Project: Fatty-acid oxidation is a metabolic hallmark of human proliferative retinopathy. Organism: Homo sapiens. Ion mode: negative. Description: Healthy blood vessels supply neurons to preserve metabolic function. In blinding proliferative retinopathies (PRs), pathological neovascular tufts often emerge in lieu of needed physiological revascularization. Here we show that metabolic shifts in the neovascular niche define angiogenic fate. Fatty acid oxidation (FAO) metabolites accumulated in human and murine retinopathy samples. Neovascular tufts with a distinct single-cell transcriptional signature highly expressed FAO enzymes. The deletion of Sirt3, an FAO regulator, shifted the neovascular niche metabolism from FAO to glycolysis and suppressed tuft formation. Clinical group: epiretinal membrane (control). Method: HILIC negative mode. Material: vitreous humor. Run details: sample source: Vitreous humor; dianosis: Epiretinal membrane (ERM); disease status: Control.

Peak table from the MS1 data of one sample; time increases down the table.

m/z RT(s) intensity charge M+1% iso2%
408.284 854 2.3e5 - - -
95.980 855 5.8e5 - - -
635.360 855 2.0e5 - - -
308.101 856 1.9e5 - - -
461.312 856 1.4e5 - - -
212.086 856 3.2e5 - - -
96.985 856 1.4e5 - - -
89.024 856 1.7e6 - - -
108.996 856 1.5e6 - - -
95.980 856 6.4e5 - - -
172.950 856 5.0e5 - - -
215.074 856 2.6e5 - - -
214.079 856 1.4e5 - - -
538.346 856 1.4e5 - - -
494.302 857 3.9e5 - - -
173.009 857 3.1e5 - - -
155.947 857 1.0e6 - - -
105.019 857 5.0e5 - - -
254.020 857 2.9e5 - - -
407.281 857 1.1e6 - - -
307.098 857 7.5e5 - - -
416.271 857 2.1e5 - - -
434.300 858 3.2e5 - - -
212.067 858 2.9e5 - - -
691.388 858 2.0e5 - - -
205.160 859 2.3e5 1 12 -
77.970 859 1.7e5 - - -
272.089 859 1.6e5 - - -
467.302 860 2.0e5 - - -
174.059 860 1.6e5 - - -
235.954 860 3.5e5 - - -
108.996 860 1.5e6 - - -
89.024 861 1.7e6 1 4 -
435.276 861 1.5e5 - - -
136.936 861 1.3e5 - - -
155.947 861 9.4e5 - - -
492.286 861 2.3e5 - - -
281.249 861 2.1e5 - - -
433.297 861 1.1e6 - - -
212.084 861 3.2e5 - - -
141.011 861 2.0e5 - - -
451.308 861 1.9e5 - - -
202.054 861 1.4e5 - - -
212.065 861 3.4e5 - - -
514.302 861 3.0e5 - - -
175.036 861 2.7e5 - - -
233.155 861 2.5e5 - - -
369.105 861 1.8e5 - - -
581.371 861 1.5e5 - - -
212.089 861 1.3e5 - - -
540.318 863 1.4e5 - - -
214.082 863 1.9e5 - - -
401.078 863 1.7e5 - - -
525.344 863 1.6e5 - - -
90.986 863 2.1e5 - - -
449.292 863 2.3e5 - - -
313.042 864 3.3e5 - - -
132.996 864 2.9e5 - - -
176.043 865 1.7e6 - - -
96.976 865 3.4e5 - - -
155.947 866 9.7e5 - - -
172.950 866 4.7e5 - - -
175.036 866 2.7e5 - - -
175.036 867 2.8e5 - - -
250.145 867 1.5e5 - - -
156.944 867 5.9e5 - - -
213.075 867 2.0e5 - - -
493.318 868 2.6e5 - - -
497.276 869 1.5e5 1 20 -
309.174 870 1.5e5 - - -
155.947 871 8.0e5 - - -
95.980 871 4.2e5 - - -
194.979 871 1.9e5 - - -
117.001 871 1.6e5 - - -
172.951 872 4.0e5 - - -
108.996 872 1.2e6 - - -
173.961 872 1.6e5 - - -
297.153 872 1.4e5 - - -
199.171 872 2.4e5 - - -
108.996 873 1.1e6 - - -
213.075 873 1.9e5 - - -
76.970 873 1.6e6 - - -
265.148 873 8.3e5 - - -
337.206 873 3.3e5 1 19 -
266.151 874 1.4e5 - - -
311.169 874 3.8e5 - - -
76.970 875 1.5e6 - - -
121.030 875 3.7e5 - - -
277.184 875 1.9e5 - - -
473.283 876 1.5e5 - - -
325.185 877 4.6e5 1 22 -
172.950 877 4.0e5 - - -
175.036 877 2.5e5 - - -
339.200 878 5.6e5 - - -
76.970 879 1.5e6 - - -
274.060 879 6.1e5 1 3 -
293.180 879 5.9e5 1 24 -
291.200 879 2.8e5 1 19 -
175.036 879 2.3e5 - - -
272.089 879 1.7e5 - - -
305.216 879 9.7e5 1 21 -
121.030 879 3.8e5 - - -
340.204 879 1.6e5 - - -
227.202 881 1.2e6 1 16 -
108.996 881 9.7e5 - - -
213.075 881 1.6e5 - - -
73.029 881 1.5e5 - - -
319.232 881 3.1e5 - - -
307.195 882 2.9e5 1 20 -
253.217 882 1.9e5 - - -
76.970 882 1.2e6 - - -
142.020 882 1.6e5 - - -
127.001 882 1.7e5 - - -
212.065 883 2.4e5 - - -
175.050 883 2.1e5 - - -
138.020 884 2.5e5 - - -
76.970 884 1.1e6 - - -
250.145 885 3.9e5 - - -
172.950 885 3.4e5 - - -
175.036 885 2.3e5 - - -
241.217 885 2.1e5 - - -
281.249 887 3.6e5 - - -
155.947 887 7.3e5 - - -
172.950 889 3.8e5 - - -
175.036 889 2.8e5 - - -
105.989 889 2.3e5 - - -
155.947 890 6.7e5 - - -
352.038 890 4.9e5 - - -
121.030 890 3.7e5 - - -
76.970 891 8.4e5 - - -
256.236 891 8.4e5 - - -
155.947 891 6.1e5 - - -
142.020 891 1.3e5 - - -
108.996 892 5.9e5 - - -
76.970 893 7.0e5 - - -
212.065 893 1.5e5 - - -
108.996 893 5.1e5 - - -
115.040 894 2.7e5 - - -
172.951 894 3.0e5 - - -
175.037 894 2.2e5 - - -
284.268 895 2.9e5 - - -
108.996 895 4.4e5 - - -
283.264 896 1.4e6 - - -
129.056 896 1.6e5 - - -
211.065 897 6.7e5 - - -
156.013 897 1.3e6 - - -
129.056 897 1.7e5 - - -
130.087 897 1.3e5 - - -
172.951 897 2.6e5 - - -
175.036 898 2.2e5 - - -
175.036 898 2.3e5 - - -
121.030 899 4.3e5 - - -
103.040 899 1.5e5 - - -
105.989 900 3.0e5 - - -
121.030 900 4.2e5 - - -
86.000 901 3.4e5 - - -
116.072 901 1.6e5 - - -
129.056 902 1.7e5 - - -
115.040 902 3.6e5 - - -
121.030 903 4.6e5 - - -
175.035 903 2.1e5 - - -
115.040 904 2.6e5 - - -
76.970 905 5.6e5 - - -
138.020 905 2.1e5 - - -
108.996 906 5.5e5 - - -
172.950 906 2.6e5 - - -
76.970 908 8.5e5 - - -
155.947 911 6.3e5 - - -
175.036 912 2.7e5 - - -
155.947 912 6.0e5 - - -
213.075 912 2.2e5 - - -
76.970 915 1.4e6 - - -
175.036 915 2.7e5 - - -
213.075 916 2.6e5 - - -
212.061 916 1.5e5 - - -
95.980 917 2.9e5 - - -
175.036 917 2.7e5 - - -
172.950 917 2.6e5 - - -
155.002 917 1.7e6 - - -
90.986 917 4.6e5 - - -
123.012 919 4.1e5 - - -
76.970 919 1.7e6 - - -
90.986 919 6.4e5 - - -
155.947 919 6.3e5 - - -
100.934 920 1.6e5 - - -
155.947 921 6.4e5 - - -
175.036 922 2.8e5 - - -
119.017 923 6.9e5 - - -
123.012 924 6.4e5 - - -
485.313 925 1.4e5 - - -
123.012 926 9.2e5 - - -
172.951 926 2.2e5 - - -
119.017 929 8.2e5 - - -
90.986 930 1.2e6 - - -
156.944 930 4.4e5 - - -
110.993 931 3.0e5 - - -
90.986 932 1.7e6 - - -
141.001 932 1.7e5 - - -
78.967 932 1.4e5 - - -
175.035 933 3.1e5 - - -
119.017 933 8.5e5 1 3 -
306.962 933 1.7e5 - - -
207.059 933 1.4e5 - - -
95.980 933 4.2e5 - - -
78.967 934 1.5e5 - - -
212.086 935 6.6e5 - - -
172.951 936 2.1e5 - - -
78.967 936 1.7e5 - - -
212.061 936 3.0e5 - - -
119.017 937 8.7e5 - - -
212.065 937 8.1e5 - - -
175.036 937 3.7e5 - - -
212.058 937 1.6e5 - - -
186.965 937 1.4e5 - - -
109.996 937 5.9e5 - - -
175.053 937 2.1e5 - - -
141.001 937 1.7e5 - - -
212.092 937 1.9e5 - - -
172.950 938 1.9e5 - - -
78.967 938 1.6e5 - - -
109.996 939 5.7e5 - - -
110.993 939 4.2e5 - - -
175.036 939 3.2e5 - - -
286.050 940 1.5e5 - - -
119.017 940 8.9e5 - - -
172.950 941 1.7e5 - - -
75.009 941 2.1e5 - - -
175.037 941 3.2e5 - - -
78.967 941 1.7e5 - - -
124.012 941 1.6e5 - - -
110.000 943 1.8e5 - - -
175.036 944 3.2e5 - - -
109.996 945 6.9e5 - - -
78.967 945 1.9e5 - - -
207.080 945 1.4e5 - - -
110.993 945 4.2e5 - - -
141.001 945 2.0e5 - - -
172.965 946 1.7e5 - - -
110.993 947 5.0e5 - - -
119.017 948 1.1e6 - - -
141.001 948 1.7e5 - - -
155.947 948 7.7e5 - - -
175.036 948 3.2e5 - - -
172.951 949 1.8e5 - - -
207.059 950 1.4e5 - - -
110.993 950 5.1e5 - - -
78.967 950 2.1e5 - - -
172.951 950 1.7e5 - - -
95.980 951 4.2e5 - - -
95.980 953 4.3e5 - - -
109.000 953 1.6e5 - - -
110.993 953 5.3e5 - - -
141.001 953 1.8e5 - - -
127.051 953 1.4e5 - - -
109.996 955 7.7e5 - - -
207.060 955 1.5e5 - - -
110.993 955 5.4e5 - - -
78.967 955 1.7e5 - - -
119.017 955 1.2e6 - - -
141.001 955 1.7e5 - - -
78.967 956 2.0e5 - - -
213.075 956 5.4e5 - - -
148.989 957 1.6e5 - - -
141.001 957 1.6e5 - - -
175.037 958 2.5e5 - - -
